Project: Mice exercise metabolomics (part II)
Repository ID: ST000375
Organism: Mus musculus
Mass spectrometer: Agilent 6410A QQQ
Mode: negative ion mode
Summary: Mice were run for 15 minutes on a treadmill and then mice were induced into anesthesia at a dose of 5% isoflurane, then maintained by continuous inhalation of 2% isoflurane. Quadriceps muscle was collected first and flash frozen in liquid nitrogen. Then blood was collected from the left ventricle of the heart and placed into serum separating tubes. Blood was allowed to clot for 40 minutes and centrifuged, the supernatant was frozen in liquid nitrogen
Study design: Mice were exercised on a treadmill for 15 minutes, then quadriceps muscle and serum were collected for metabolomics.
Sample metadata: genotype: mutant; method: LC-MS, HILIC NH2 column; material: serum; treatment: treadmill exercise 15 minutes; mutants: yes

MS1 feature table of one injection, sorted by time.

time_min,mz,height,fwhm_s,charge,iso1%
22.12,194.909,1.3e3,19,-,-
22.14,191.026,1.8e3,25,-,-
22.14,347.045,8.1e2,30,-,-
22.14,193.057,8.1e2,10,-,-
22.16,259.924,1.3e3,44,-,-
22.16,176.048,1.2e3,11,-,-
22.17,260.921,1.2e3,9,-,-
22.17,261.060,9.3e2,23,-,-
22.19,234.926,3.4e3,79,-,-
22.19,155.951,1.2e3,43,-,-
22.19,198.960,1.1e3,14,-,-
22.19,313.912,9.5e2,10,-,-
22.19,325.027,9.0e2,17,-,-
22.21,474.845,9.5e2,45,-,-
22.22,332.919,1.3e3,32,-,-
22.24,312.908,3.7e3,9,-,-
22.24,247.045,3.4e3,46,-,-
22.24,259.922,1.5e3,8,-,-
22.26,116.969,8.1e2,11,-,-
22.27,173.960,2.0e3,26,-,-
22.27,196.911,1.3e3,9,-,-
22.27,442.872,8.9e2,31,-,-
22.31,214.917,1.9e3,53,-,-
22.31,337.902,1.5e3,34,-,-
22.31,311.913,1.4e3,81,-,-
22.31,198.956,1.1e3,26,-,-
22.32,160.844,1.4e3,10,-,-
22.32,297.823,1.3e3,10,-,-
22.34,209.938,1.7e3,29,-,-
22.34,157.126,1.0e3,7,-,-
22.34,289.909,9.5e2,12,-,-
22.36,310.906,2.4e3,70,-,-
22.36,331.918,8.4e2,6,-,-
22.37,249.042,1.4e3,17,-,-
22.37,997.014,1.1e3,161,-,-
22.39,442.870,9.2e2,28,-,-
22.41,314.911,1.8e3,5,-,-
22.41,372.974,1.1e3,58,-,-
22.41,274.884,1.1e3,93,-,-
22.41,474.847,1.0e3,12,-,-
22.41,352.861,8.3e2,59,-,-
22.42,247.048,2.7e3,9,-,-
22.42,191.025,1.8e3,9,-,-
22.42,338.899,1.1e3,67,-,-
22.42,518.851,9.6e2,38,-,-
22.44,312.912,3.5e3,33,-,-
22.44,338.903,1.3e3,8,-,-
22.44,276.937,9.9e2,12,-,-
22.44,398.868,8.3e2,19,-,-
22.46,195.815,1.4e3,20,-,-
22.46,260.924,9.7e2,10,-,-
22.46,414.879,8.6e2,46,-,-
22.49,314.906,1.6e3,16,-,-
22.51,155.949,1.0e3,7,-,-
22.52,157.126,1.1e3,6,-,-
22.54,332.919,1.2e3,18,-,-
22.54,257.820,9.2e2,7,-,-
22.56,289.913,9.2e2,15,-,-
22.56,219.847,8.9e2,8,-,-
22.59,380.908,9.9e2,46,-,-
22.59,260.921,9.8e2,13,-,-
22.59,318.890,8.8e2,8,-,-
22.61,259.926,1.6e3,10,-,-
22.64,208.073,9.9e2,39,-,-
22.66,162.841,1.3e3,12,-,-
22.66,285.101,1.1e3,9,-,-
22.67,283.267,1.4e3,16,-,-
22.69,155.953,1.0e3,15,-,-
22.69,299.824,1.0e3,45,-,-
22.72,518.857,8.3e2,14,-,-
22.74,259.924,1.6e3,36,-,-
22.74,249.041,1.4e3,21,-,-
22.74,440.875,1.4e3,98,-,-
22.74,160.845,1.2e3,47,-,-
22.74,331.923,9.3e2,22,-,-
22.74,487.289,8.3e2,6,-,-
22.76,233.930,3.2e3,10,-,-
22.76,157.128,1.3e3,22,-,-
22.77,248.976,1.4e3,32,-,-
22.77,276.937,1.0e3,23,-,-
22.77,294.892,8.9e2,19,-,-
22.79,219.850,8.7e2,15,-,-
22.81,314.912,2.1e3,6,-,-
22.81,335.906,1.7e3,35,-,-
22.81,289.913,9.7e2,29,-,-
22.81,257.822,9.6e2,36,-,-
22.81,260.925,9.3e2,6,-,-
22.81,352.865,8.4e2,15,-,-
22.84,234.927,2.8e3,17,-,-
22.84,174.958,2.6e3,82,-,-
22.84,366.890,1.3e3,31,-,-
22.84,198.960,1.1e3,6,-,-
22.86,136.940,3.5e3,92,-,-
22.86,209.937,1.8e3,48,-,-
22.89,297.826,1.5e3,69,-,-
22.89,958.973,1.3e3,103,-,-
22.89,230.918,8.6e2,36,-,-
22.89,414.878,8.3e2,22,-,-
22.91,233.926,3.2e3,13,-,-
22.92,313.911,1.3e3,43,-,-
22.92,260.921,1.1e3,10,-,-
22.94,292.896,3.0e3,26,-,-
22.94,332.918,1.5e3,32,-,-
22.94,196.907,1.4e3,35,-,-
22.96,198.958,1.2e3,20,-,-
22.96,395.871,9.3e2,73,-,-
22.96,193.060,8.8e2,30,-,-
22.97,287.914,2.2e3,45,-,-
22.97,283.267,1.6e3,14,-,-
22.99,173.960,2.6e3,35,-,-
22.99,338.900,1.5e3,21,-,-
23.01,372.971,1.1e3,4,1,36
23.02,234.923,3.0e3,4,1,16
23.02,967.002,2.0e3,103,1,23
23.02,337.901,1.7e3,36,-,-
23.04,214.917,1.8e3,43,-,-
23.04,255.823,1.1e3,8,-,-
23.04,276.934,1.1e3,15,-,-
23.06,261.060,1.0e3,32,-,-
23.07,174.959,2.6e3,10,-,-
23.09,249.042,1.3e3,5,-,-
23.11,233.929,3.3e3,10,-,-
23.11,310.907,1.7e3,7,-,-
23.11,260.925,8.8e2,10,-,-
23.11,439.878,8.4e2,58,-,-
23.12,234.927,2.9e3,12,-,-
23.12,372.977,1.1e3,6,-,-
23.12,380.909,1.0e3,27,-,-
23.12,230.922,8.3e2,4,-,-
23.14,173.963,2.4e3,9,-,-
23.14,197.811,1.4e3,16,-,-
23.14,156.948,1.1e3,58,-,-
23.16,396.868,3.0e3,98,-,-
23.16,314.907,2.1e3,24,-,-
23.16,256.238,8.6e2,13,-,-
23.17,257.928,2.0e3,104,-,-
23.19,330.921,3.1e3,78,-,-
23.19,249.038,1.9e3,7,-,-
23.19,272.887,1.6e3,88,-,-
23.19,193.056,9.0e2,6,-,-
23.19,208.072,8.3e2,8,-,-
23.21,196.906,1.4e3,8,-,-
23.21,440.875,1.4e3,10,-,-
23.21,397.867,1.1e3,51,-,-
23.24,233.925,3.4e3,5,-,-
23.24,982.013,2.8e3,407,-,-
23.24,310.902,1.9e3,7,-,-
23.24,195.813,1.1e3,7,-,-
23.24,260.920,1.0e3,9,-,-
23.26,997.013,1.2e3,46,-,-
23.26,880.021,1.0e3,33,-,-
23.26,329.925,8.9e2,11,-,-
23.26,518.852,8.6e2,23,-,-
23.34,157.131,1.1e3,6,-,-
23.41,214.916,1.6e3,5,-,-
23.41,272.885,1.3e3,5,-,-
23.41,186.976,9.0e2,5,-,-
23.41,289.912,8.6e2,34,-,-
23.42,364.892,2.5e3,26,-,-
23.42,306.080,1.6e3,34,-,-
23.42,196.908,1.5e3,27,-,-
23.42,155.950,1.3e3,5,-,-
23.44,255.235,2.8e3,5,-,-
23.44,197.813,1.3e3,11,-,-
23.44,195.815,1.3e3,35,-,-
23.44,162.842,1.0e3,26,-,-
23.44,274.885,1.0e3,9,-,-
23.44,503.278,8.7e2,36,-,-
23.46,310.906,2.3e3,10,-,-
23.46,366.893,1.6e3,58,-,-
23.47,160.845,1.2e3,34,-,-
23.49,297.828,1.3e3,131,-,-
23.51,247.047,3.7e3,21,-,-
23.51,255.238,2.7e3,22,-,-
23.51,174.957,2.5e3,24,-,-
23.51,249.043,1.3e3,7,-,-
23.51,313.914,1.2e3,16,-,-
23.52,234.926,3.0e3,26,-,-
23.54,157.127,1.3e3,32,-,-
23.54,230.919,1.1e3,14,-,-
23.56,214.919,1.7e3,8,-,-
23.57,287.915,1.9e3,26,-,-
23.59,558.068,1.1e3,65,-,-
23.61,208.077,1.3e3,14,-,-
23.61,299.827,9.4e2,15,-,-
23.62,474.846,1.6e3,56,-,-
23.62,414.879,9.6e2,20,-,-
23.64,283.268,1.7e3,19,-,-
23.64,487.287,9.1e2,31,-,-
23.66,314.912,1.9e3,12,-,-
23.66,193.060,9.3e2,57,-,-
23.66,331.923,9.2e2,42,-,-
23.66,518.852,8.4e2,21,-,-
23.67,156.952,1.1e3,17,-,-
23.67,198.956,1.1e3,16,-,-
23.71,330.923,3.2e3,57,-,-
23.71,314.909,2.1e3,63,-,-
23.71,260.923,1.4e3,26,-,-
23.71,380.908,1.1e3,34,-,-
23.71,395.872,9.9e2,62,-,-
